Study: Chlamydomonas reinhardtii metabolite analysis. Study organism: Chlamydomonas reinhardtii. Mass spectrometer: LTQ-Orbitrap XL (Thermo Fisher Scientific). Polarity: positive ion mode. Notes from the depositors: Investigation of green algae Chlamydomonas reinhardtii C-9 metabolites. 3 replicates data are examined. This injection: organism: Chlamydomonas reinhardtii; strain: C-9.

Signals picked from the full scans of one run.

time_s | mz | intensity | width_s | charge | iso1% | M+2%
55 | 407.197 | 3.7e4 | 17 | - | - | -
55 | 821.377 | 3.6e4 | 64 | - | - | -
55 | 451.888 | 3.4e4 | 55 | - | - | -
66 | 810.942 | 1.9e5 | 115 | 1 | 20 | -
66 | 816.408 | 4.6e4 | 20 | - | - | -
66 | 885.936 | 3.5e4 | 20 | - | - | -
66 | 308.998 | 3.5e4 | 20 | - | - | -
66 | 811.358 | 3.3e4 | 60 | - | - | -
66 | 1449.117 | 3.3e4 | 53 | - | - | -
69 | 312.003 | 4.3e4 | 34 | - | - | -
71 | 810.989 | 4.4e4 | 18 | - | - | -
78 | 307.994 | 5.6e4 | 29 | - | - | -
78 | 610.306 | 3.4e4 | 86 | - | - | -
80 | 810.883 | 1.7e5 | 106 | - | - | -
80 | 609.258 | 1.2e5 | 115 | - | - | -
80 | 310.006 | 6.6e4 | 16 | - | - | -
80 | 309.991 | 5.8e4 | 36 | - | - | -
80 | 1123.627 | 4.9e4 | 33 | - | - | -
89 | 377.041 | 1.5e5 | 13 | - | - | -
89 | 541.615 | 1.4e5 | 13 | - | - | -
89 | 810.989 | 6.6e4 | 16 | - | - | -
89 | 920.826 | 6.5e4 | 11 | - | - | -
89 | 533.766 | 4.7e4 | 9 | - | - | -
89 | 310.009 | 4.0e4 | 20 | - | - | -
89 | 864.364 | 3.4e4 | 9 | - | - | -
89 | 986.473 | 3.4e4 | 27 | - | - | -
89 | 567.587 | 3.2e4 | 20 | - | - | -
91 | 609.235 | 3.2e4 | 33 | - | - | -
95 | 308.007 | 7.4e4 | 31 | - | - | -
95 | 1123.719 | 5.7e4 | 72 | 1 | 66 | -
95 | 820.653 | 5.5e4 | 16 | - | - | -
95 | 1123.636 | 4.7e4 | 15 | 1 | 60 | -
95 | 1120.868 | 4.1e4 | 29 | - | - | -
95 | 504.574 | 3.8e4 | 22 | - | - | -
95 | 461.553 | 3.2e4 | 42 | - | - | -
100 | 810.385 | 1.8e5 | 47 | - | - | -
100 | 819.902 | 3.7e4 | 15 | - | - | -
100 | 416.199 | 3.2e4 | 49 | - | - | -
106 | 1197.256 | 5.9e4 | 15 | - | - | -
106 | 312.004 | 4.7e4 | 52 | - | - | -
106 | 563.837 | 3.9e4 | 74 | - | - | -
106 | 1665.898 | 3.5e4 | 45 | - | - | -
113 | 404.706 | 8.6e4 | 12 | - | - | -
113 | 820.402 | 8.6e4 | 16 | - | - | -
113 | 810.488 | 8.1e4 | 60 | 2 | 93 | -
113 | 494.574 | 7.5e4 | 32 | - | - | -
113 | 802.902 | 7.5e4 | 43 | - | - | -
113 | 816.408 | 7.2e4 | 25 | - | - | -
113 | 819.915 | 6.8e4 | 43 | - | - | -
113 | 810.843 | 5.3e4 | 59 | - | - | -
113 | 885.435 | 5.2e4 | 43 | - | - | -
113 | 424.684 | 5.2e4 | 25 | 2 | 41 | -
113 | 609.327 | 5.2e4 | 33 | - | - | -
113 | 1621.158 | 5.0e4 | 43 | - | - | -
113 | 1290.637 | 4.9e4 | 32 | - | - | -
113 | 608.274 | 4.6e4 | 63 | - | - | -
113 | 541.949 | 4.1e4 | 18 | - | - | -
113 | 406.947 | 4.0e4 | 35 | - | - | -
113 | 1621.492 | 3.6e4 | 36 | - | - | -
113 | 1430.182 | 3.6e4 | 33 | - | - | -
113 | 403.942 | 3.4e4 | 20 | - | - | -
113 | 810.821 | 3.4e4 | 38 | - | - | -
113 | 986.308 | 3.3e4 | 24 | - | - | -
113 | 892.372 | 3.3e4 | 54 | - | - | -
113 | 198.789 | 3.1e4 | 32 | - | - | -
115 | 503.905 | 8.2e4 | 23 | - | - | -
115 | 850.886 | 7.0e4 | 43 | - | - | -
115 | 533.265 | 6.1e4 | 23 | - | - | -
115 | 1087.545 | 5.8e4 | 31 | - | - | -
115 | 424.935 | 4.6e4 | 58 | - | - | -
115 | 810.522 | 4.0e4 | 43 | 2 | 92 | -
115 | 867.436 | 3.8e4 | 70 | - | - | -
115 | 1024.933 | 3.6e4 | 43 | - | - | -
115 | 810.809 | 3.5e4 | 34 | - | - | -
115 | 810.292 | 3.5e4 | 42 | - | - | -
115 | 811.887 | 3.3e4 | 162 | - | - | -
117 | 811.453 | 5.2e4 | 22 | - | - | -
117 | 1082.222 | 4.6e4 | 34 | - | - | -
120 | 920.158 | 3.2e4 | 76 | - | - | -
122 | 848.377 | 3.3e4 | 52 | - | - | -
122 | 407.197 | 3.2e4 | 29 | - | - | -
124 | 415.950 | 9.8e4 | 32 | - | - | -
124 | 810.343 | 5.3e4 | 54 | 2 | 82 | -
124 | 889.362 | 3.5e4 | 25 | - | - | -
124 | 1120.535 | 3.4e4 | 30 | - | - | -
127 | 810.378 | 1.7e5 | 61 | - | - | -
127 | 816.658 | 3.5e4 | 45 | - | - | -
127 | 811.880 | 3.2e4 | 119 | - | - | -
133 | 609.263 | 7.4e4 | 50 | 1 | 41 | -
133 | 235.185 | 5.8e4 | 36 | - | - | -
133 | 610.303 | 4.8e4 | 36 | - | - | -
133 | 1120.867 | 4.7e4 | 9 | - | - | -
133 | 811.943 | 3.3e4 | 51 | - | - | -
133 | 504.574 | 3.2e4 | 23 | - | - | -
138 | 810.387 | 1.3e5 | 18 | 1 | 60 | -
141 | 609.307 | 6.9e4 | 34 | 1 | 35 | -
141 | 811.458 | 6.0e4 | 61 | - | - | -
141 | 307.992 | 5.9e4 | 63 | - | - | -
141 | 309.989 | 5.4e4 | 36 | 1 | 35 | 38
141 | 310.008 | 5.1e4 | 19 | - | - | -
145 | 1448.785 | 5.7e4 | 18 | - | - | -
145 | 810.818 | 3.1e4 | 27 | - | - | -
148 | 420.690 | 5.4e4 | 65 | - | - | -
148 | 1815.012 | 3.6e4 | 13 | - | - | -
150 | 554.599 | 3.1e4 | 61 | - | - | -
152 | 1197.590 | 3.6e4 | 27 | - | - | -
161 | 609.327 | 3.3e4 | 118 | - | - | -
163 | 535.271 | 1.6e5 | 25 | - | - | -
163 | 535.940 | 3.7e4 | 31 | - | - | -
167 | 1912.607 | 7.8e4 | 11 | - | - | -
167 | 810.473 | 4.7e4 | 28 | 1 | 69 | -
167 | 1196.922 | 4.3e4 | 42 | - | - | -
172 | 411.192 | 7.4e4 | 20 | - | - | -
172 | 411.443 | 3.7e4 | 53 | - | - | -
176 | 541.615 | 1.6e5 | 8 | - | - | -
176 | 555.267 | 1.0e5 | 11 | 3 | 59 | -
176 | 504.240 | 8.9e4 | 11 | - | - | -
176 | 1912.106 | 7.4e4 | 8 | - | - | -
176 | 810.365 | 6.9e4 | 41 | 1 | 46 | -
176 | 1087.545 | 6.3e4 | 22 | - | - | -
176 | 498.579 | 5.2e4 | 48 | - | - | -
176 | 1088.879 | 5.2e4 | 11 | - | - | -
176 | 921.160 | 4.8e4 | 19 | - | - | -
176 | 1713.983 | 4.5e4 | 17 | - | - | -
176 | 810.527 | 4.5e4 | 57 | - | - | -
176 | 679.817 | 4.5e4 | 31 | - | - | -
176 | 817.422 | 4.4e4 | 24 | - | - | -
176 | 416.200 | 4.3e4 | 24 | - | - | -
176 | 1225.579 | 4.2e4 | 13 | 2 | 102 | -
176 | 608.274 | 3.7e4 | 26 | - | - | -
176 | 811.001 | 3.7e4 | 22 | - | - | -
176 | 1665.396 | 3.5e4 | 36 | - | - | -
176 | 609.237 | 3.4e4 | 72 | - | - | -
176 | 1121.173 | 3.3e4 | 14 | - | - | -
176 | 826.911 | 3.3e4 | 11 | - | - | -
176 | 864.364 | 3.2e4 | 142 | - | - | -
176 | 810.816 | 3.1e4 | 9 | - | - | -
179 | 310.006 | 7.6e4 | 57 | - | - | -
179 | 1447.114 | 6.9e4 | 15 | - | - | -
179 | 1620.491 | 6.4e4 | 14 | - | - | -
179 | 931.886 | 3.2e4 | 41 | - | - | -
181 | 810.388 | 1.1e5 | 20 | 1 | 78 | -
181 | 308.006 | 8.1e4 | 11 | - | - | -
181 | 1123.721 | 5.0e4 | 24 | - | - | -
183 | 820.903 | 3.7e4 | 22 | - | - | -
183 | 920.158 | 3.3e4 | 27 | - | - | -
185 | 377.041 | 1.8e5 | 18 | - | - | -
185 | 1621.159 | 8.5e4 | 9 | - | - | -
185 | 1004.444 | 6.6e4 | 11 | - | - | -
185 | 995.958 | 5.6e4 | 20 | - | - | -
185 | 1120.670 | 4.8e4 | 11 | - | - | -
185 | 1449.119 | 4.7e4 | 27 | - | - | -
185 | 1620.155 | 4.6e4 | 18 | - | - | -
185 | 373.102 | 4.0e4 | 16 | - | - | -
185 | 456.879 | 3.9e4 | 72 | 3 | 55 | -
185 | 1283.644 | 3.6e4 | 29 | - | - | -
185 | 310.995 | 3.2e4 | 79 | - | - | -
185 | 1913.105 | 3.1e4 | 13 | - | - | -
187 | 567.587 | 3.5e4 | 41 | - | - | -
189 | 1123.611 | 3.5e4 | 13 | - | - | -
196 | 811.942 | 3.8e4 | 44 | - | - | -
196 | 885.435 | 3.4e4 | 26 | - | - | -
204 | 810.881 | 1.1e5 | 75 | - | - | -
204 | 810.866 | 7.4e4 | 28 | - | - | -
204 | 307.992 | 6.0e4 | 43 | 1 | 32 | -
204 | 308.007 | 5.7e4 | 46 | - | - | -
204 | 535.605 | 5.7e4 | 19 | - | - | -
204 | 743.032 | 5.2e4 | 12 | - | - | -
204 | 819.901 | 4.8e4 | 7 | 1 | 81 | -
204 | 407.197 | 4.5e4 | 26 | - | - | -
204 | 839.391 | 4.2e4 | 12 | - | - | -
204 | 810.805 | 3.6e4 | 21 | - | - | -
206 | 415.950 | 9.2e4 | 28 | - | - | -
206 | 563.340 | 9.1e4 | 115 | 2 | 42 | -
206 | 889.394 | 5.6e4 | 10 | - | - | -
206 | 1641.806 | 4.7e4 | 17 | - | - | -
206 | 1419.691 | 4.6e4 | 14 | - | - | -
206 | 843.386 | 3.6e4 | 28 | - | - | -
206 | 1238.563 | 3.5e4 | 19 | - | - | -
206 | 1128.604 | 3.4e4 | 14 | - | - | -
206 | 826.911 | 3.2e4 | 26 | - | - | -
206 | 801.901 | 3.1e4 | 21 | - | - | -
208 | 1123.625 | 4.5e4 | 115 | - | - | -
211 | 451.888 | 3.3e4 | 23 | - | - | -
222 | 310.005 | 7.4e4 | 93 | - | - | -
224 | 810.441 | 1.4e5 | 45 | 2 | 99 | -
224 | 810.378 | 1.4e5 | 84 | - | - | -
224 | 810.456 | 8.6e4 | 16 | - | - | -
224 | 609.259 | 7.9e4 | 61 | - | - | -
224 | 572.579 | 5.7e4 | 18 | - | - | -
224 | 810.346 | 5.5e4 | 52 | - | - | -
224 | 920.492 | 5.4e4 | 22 | - | - | -
224 | 803.404 | 4.7e4 | 22 | - | - | -
231 | 810.992 | 4.7e4 | 120 | 2 | 53 | -
231 | 810.842 | 4.6e4 | 87 | 2 | 55 | -
233 | 810.953 | 1.2e5 | 59 | - | - | -
233 | 810.468 | 6.5e4 | 18 | 2 | 86 | -
236 | 312.004 | 3.9e4 | 89 | - | - | -
238 | 1123.721 | 4.6e4 | 29 | 1 | 73 | -
242 | 1204.583 | 3.3e4 | 43 | - | - | -
